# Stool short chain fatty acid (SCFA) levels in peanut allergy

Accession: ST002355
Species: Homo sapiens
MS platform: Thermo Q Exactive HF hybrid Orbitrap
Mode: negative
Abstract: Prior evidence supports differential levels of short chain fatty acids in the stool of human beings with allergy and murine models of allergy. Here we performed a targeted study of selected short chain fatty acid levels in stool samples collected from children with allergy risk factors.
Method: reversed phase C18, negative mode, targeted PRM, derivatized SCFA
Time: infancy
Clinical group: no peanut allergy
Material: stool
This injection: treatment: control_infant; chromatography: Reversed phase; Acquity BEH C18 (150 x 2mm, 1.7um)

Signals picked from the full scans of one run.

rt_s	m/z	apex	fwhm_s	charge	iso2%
570	367.020	2.8e4	4	-	-
570	446.906	2.2e4	4	-	-
570	385.123	2.1e4	3	-	-
570	235.000	2.0e4	6	-	-
570	385.031	2.0e4	2	-	-
570	321.047	2.0e4	3	-	-
570	220.913	2.0e4	5	-	-
570	286.126	1.7e4	4	-	-
570	278.094	2.5e4	4	-	-
570	283.021	2.4e4	5	-	-
570	347.050	2.4e4	2	-	-
570	294.954	2.2e4	2	-	-
570	299.016	2.1e4	4	-	-
570	349.049	2.1e4	3	-	-
570	414.030	2.1e4	1	-	-
570	328.904	2.0e4	15	-	-
570	348.041	3.0e4	2	-	-
570	463.151	2.1e4	2	-	-
570	196.117	2.1e4	4	-	-
570	269.002	1.9e4	6	-	-
570	245.001	1.9e4	5	-	-
570	170.987	1.5e4	8	-	-
570	227.011	1.4e4	4	-	-
570	483.029	1.4e4	3	-	-
571	417.129	3.1e4	3	-	-
571	248.999	3.0e4	7	-	-
571	331.020	2.9e4	5	-	-
571	176.817	2.9e4	4	-	-
571	327.139	2.8e4	4	-	-
571	178.977	2.0e4	7	-	-
571	184.889	1.7e4	4	-	-
571	334.998	2.5e4	8	-	-
571	298.996	2.1e4	3	-	-
571	224.999	2.0e4	4	-	-
571	162.019	1.3e4	83	-	-
571	187.888	1.2e4	7	-	-
571	168.991	1.5e4	3	-	-
572	164.928	1.6e4	2	-	-
572	152.996	1.4e4	12	-	-
572	209.082	1.9e4	5	-	-
